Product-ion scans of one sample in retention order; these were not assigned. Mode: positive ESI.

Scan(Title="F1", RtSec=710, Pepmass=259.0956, data=[(259.092, 100), (229.054, 15), (144.081, 13), (133.066, 11), (253.898, 11), (172.085, 10), (222.874, 10), (205.051, 10), (211.941, 10), (246.879, 10), (159.052, 9), (202.000, 9), (227.068, 9), (228.039, 9), (251.908, 9), (254.908, 9), (157.028, 9), (217.051, 9), (230.052, 8), (216.076, 8), (137.967, 8), (127.881, 7), (203.881, 7), (218.045, 7), (162.027, 7), (237.895, 7), (240.266, 7), (128.053, 7), (235.891, 6), (243.062, 6), (233.894, 5), (188.118, 5), (230.087, 5), (239.869, 4)])

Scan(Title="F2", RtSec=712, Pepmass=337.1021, data=[(117.959, 100), (311.982, 91), (135.967, 82), (224.961, 79), (139.986, 76), (252.117, 76), (97.103, 67), (295.861, 55), (274.904, 51), (329.885, 48), (254.096, 33)])

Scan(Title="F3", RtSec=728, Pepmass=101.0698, data=[(101.069, 100), (98.009, 15), (78.030, 10), (96.931, 5), (88.999, 3)])

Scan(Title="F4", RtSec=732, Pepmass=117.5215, data=[(105.019, 100)])

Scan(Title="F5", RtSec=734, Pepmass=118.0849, data=[(118.086, 100), (76.932, 17), (114.978, 8), (94.936, 5), (102.955, 4)])

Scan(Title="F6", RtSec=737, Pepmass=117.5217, data=[(97.007, 100), (115.967, 75), (74.936, 59), (94.945, 56)])

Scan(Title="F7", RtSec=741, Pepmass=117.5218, data=[(116.971, 100), (117.958, 55), (117.072, 29), (117.982, 19)])

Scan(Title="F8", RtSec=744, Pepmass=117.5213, data=[(116.021, 100), (76.932, 59)])

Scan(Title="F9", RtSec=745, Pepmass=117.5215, data=[(76.933, 100), (114.957, 96), (94.945, 93)])

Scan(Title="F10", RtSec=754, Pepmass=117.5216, data=[(94.944, 100)])

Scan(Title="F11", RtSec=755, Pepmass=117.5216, data=[(94.939, 100), (101.031, 55), (76.933, 40), (104.934, 36), (115.964, 34)])

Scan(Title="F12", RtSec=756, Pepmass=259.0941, data=[(259.091, 100), (229.047, 30), (234.893, 16), (244.088, 15), (253.899, 13), (201.050, 12), (145.099, 11), (190.058, 11), (90.975, 10), (216.108, 9), (237.895, 9), (243.075, 9), (82.944, 9), (80.947, 9), (168.055, 9), (216.070, 9), (203.122, 8), (218.144, 8), (205.045, 7), (215.116, 7), (235.900, 7), (176.090, 7), (189.050, 7), (203.882, 7), (211.987, 6), (255.900, 6), (228.130, 5)])

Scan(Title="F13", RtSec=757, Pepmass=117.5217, data=[(94.944, 100), (95.011, 44), (76.932, 40), (76.952, 31)])

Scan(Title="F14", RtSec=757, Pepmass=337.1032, data=[(337.106, 100), (262.837, 14), (80.945, 11), (311.871, 11), (109.025, 10), (276.146, 9), (218.980, 8), (335.219, 8), (188.066, 8), (228.891, 8), (248.907, 7), (171.067, 7), (245.147, 7), (290.852, 7), (272.007, 6), (276.872, 6), (270.844, 5)])

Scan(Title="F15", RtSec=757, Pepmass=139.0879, data=[(139.088, 100), (116.973, 46), (99.090, 14), (115.963, 11)])

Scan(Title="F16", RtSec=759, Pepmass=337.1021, data=[(337.104, 100), (158.961, 12), (308.898, 9), (82.945, 9), (268.077, 7), (219.931, 7), (297.007, 7), (293.153, 7), (296.327, 7), (335.215, 7), (207.053, 6), (312.984, 6), (311.876, 5), (133.967, 5), (221.010, 5), (335.127, 5), (303.313, 4), (263.087, 3)])

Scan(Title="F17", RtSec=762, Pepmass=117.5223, data=[(76.931, 100)])

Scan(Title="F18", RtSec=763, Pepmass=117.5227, data=[(76.934, 100)])

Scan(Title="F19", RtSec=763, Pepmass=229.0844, data=[(229.087, 100), (163.960, 15), (186.979, 14), (210.148, 12), (213.058, 12), (214.053, 10), (175.032, 9), (145.065, 8), (158.887, 7), (145.948, 6), (211.070, 6), (180.968, 5), (119.965, 5), (164.964, 5), (173.060, 4), (187.044, 3), (187.096, 3), (197.061, 3)])

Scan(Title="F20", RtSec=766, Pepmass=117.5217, data=[(92.945, 100), (111.956, 100), (94.928, 54)])

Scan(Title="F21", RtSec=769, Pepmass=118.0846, data=[(118.084, 100), (75.944, 4), (95.945, 4)])

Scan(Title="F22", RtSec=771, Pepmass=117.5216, data=[(94.945, 100), (75.935, 68)])

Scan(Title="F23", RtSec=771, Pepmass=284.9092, data=[(261.893, 100), (279.904, 51), (233.902, 40), (263.891, 37), (256.883, 22), (240.872, 22), (228.863, 19), (281.900, 16), (115.964, 15), (280.906, 15), (222.865, 14), (228.891, 13), (242.138, 13), (253.908, 13), (245.881, 12), (172.114, 12), (194.870, 12), (231.906, 12), (109.062, 11), (196.976, 11), (202.089, 11), (239.877, 10), (241.971, 10), (243.878, 9), (283.275, 9), (108.044, 9), (181.154, 9), (229.129, 8), (246.909, 8), (256.059, 8), (246.873, 8), (267.088, 8), (215.891, 7), (230.865, 7), (243.172, 7), (220.861, 7)])

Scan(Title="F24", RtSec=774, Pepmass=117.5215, data=[(106.947, 100), (111.948, 100), (76.932, 65)])

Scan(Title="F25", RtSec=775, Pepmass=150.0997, data=[(139.972, 100), (123.097, 67), (135.078, 64), (109.077, 58), (80.947, 55)])

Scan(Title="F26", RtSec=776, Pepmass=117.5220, data=[(94.944, 100), (75.949, 40)])

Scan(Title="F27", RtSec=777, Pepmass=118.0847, data=[(118.084, 100), (94.942, 4)])

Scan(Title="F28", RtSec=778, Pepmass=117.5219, data=[(94.942, 100), (92.951, 41), (76.930, 35)])

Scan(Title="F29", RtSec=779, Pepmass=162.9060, data=[(162.906, 100), (121.075, 78), (139.031, 54), (117.965, 52), (127.976, 51), (135.054, 45), (144.954, 45), (116.964, 43), (145.951, 36), (147.070, 36), (135.988, 28), (151.985, 25), (107.082, 24)])

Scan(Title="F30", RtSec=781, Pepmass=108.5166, data=[(106.013, 100), (101.007, 53)])

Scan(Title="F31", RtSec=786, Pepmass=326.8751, data=[(261.894, 100), (251.909, 40), (279.901, 33), (158.966, 24), (284.911, 22), (115.966, 19), (241.041, 18), (233.893, 16), (285.120, 16), (243.840, 15), (286.114, 14), (256.890, 14), (281.902, 13), (244.885, 12), (284.810, 12), (77.006, 12), (253.915, 11), (285.913, 11), (293.934, 11), (262.898, 10), (155.056, 10), (240.874, 10), (252.907, 10), (297.115, 10), (325.321, 10), (198.985, 9), (238.873, 9), (163.966, 9), (284.297, 9), (216.878, 8), (263.871, 8), (228.881, 8), (116.971, 7), (158.946, 7), (210.884, 7), (239.064, 7)])

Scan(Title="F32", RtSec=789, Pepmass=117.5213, data=[(85.034, 100), (94.944, 75)])

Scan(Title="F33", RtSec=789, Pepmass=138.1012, data=[(138.100, 100), (98.061, 15), (116.972, 11), (126.928, 6)])

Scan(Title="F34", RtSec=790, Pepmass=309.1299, data=[(309.133, 100), (140.898, 19), (285.108, 16), (158.978, 14), (293.125, 12), (263.944, 10), (80.948, 10), (234.063, 10), (272.050, 10), (179.170, 9), (201.010, 9), (268.292, 9), (225.951, 9), (251.077, 9), (307.161, 6), (242.854, 5), (209.026, 5)])

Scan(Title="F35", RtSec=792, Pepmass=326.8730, data=[(261.895, 100), (279.905, 88), (158.964, 47), (284.814, 33), (256.890, 31), (228.898, 27), (233.900, 25), (90.974, 23), (281.888, 21), (235.890, 17), (210.881, 16), (251.912, 16), (282.322, 15), (246.905, 15), (286.911, 14), (271.096, 13), (302.913, 12), (162.905, 12), (267.111, 12), (183.079, 12), (191.898, 11), (195.076, 11), (297.115, 11), (116.964, 10), (283.125, 10), (158.114, 10), (255.100, 10), (258.913, 10), (281.075, 10), (222.865, 10), (266.250, 10), (179.137, 9), (239.902, 9), (239.059, 9), (82.942, 8), (243.896, 8)])

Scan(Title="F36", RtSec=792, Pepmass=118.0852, data=[(118.085, 100), (76.934, 7), (111.021, 7), (104.941, 6), (112.942, 4)])

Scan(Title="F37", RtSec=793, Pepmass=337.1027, data=[(337.105, 100), (194.079, 13), (184.890, 13), (311.981, 10), (335.224, 10), (276.113, 10), (246.128, 10), (175.129, 8), (266.156, 8), (335.155, 8), (266.792, 8), (292.863, 8), (296.325, 8), (332.186, 8), (80.947, 7), (313.324, 5), (334.971, 5)])

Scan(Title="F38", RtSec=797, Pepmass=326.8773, data=[(279.904, 100), (261.888, 94), (263.889, 62), (158.962, 45), (115.966, 38), (243.881, 38), (280.903, 37), (230.889, 36), (256.886, 30), (281.901, 30), (297.116, 29), (215.894, 28), (233.896, 21), (222.861, 19), (183.078, 16), (293.932, 16), (304.906, 16), (286.903, 15), (149.130, 14), (235.890, 14), (300.238, 14), (245.876, 11), (253.897, 11), (254.091, 11), (258.886, 11), (262.893, 11), (325.189, 11), (325.293, 11), (234.895, 10), (238.869, 10), (282.910, 10), (225.090, 10), (90.978, 9), (116.953, 9), (220.855, 9), (302.918, 9)])

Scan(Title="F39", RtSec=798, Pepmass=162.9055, data=[(117.976, 100), (162.907, 53), (122.069, 50), (147.095, 26), (143.963, 22), (146.908, 21), (127.975, 19), (147.076, 17), (145.080, 16), (116.965, 14), (148.081, 10)])

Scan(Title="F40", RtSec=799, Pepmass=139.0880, data=[(139.087, 100), (80.948, 39), (121.078, 15), (98.070, 14), (118.026, 14), (97.074, 13), (116.968, 9), (115.966, 9)])

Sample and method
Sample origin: Citrus sinensis
Instrument: maXis 4G
Preparation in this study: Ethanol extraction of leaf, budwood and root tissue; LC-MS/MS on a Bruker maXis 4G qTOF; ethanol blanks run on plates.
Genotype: rootstock Swingle
Material: Budwood
Setting: orchard grove
Strain: Valencia scion
Disease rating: 3
Extract: ethanol
Project: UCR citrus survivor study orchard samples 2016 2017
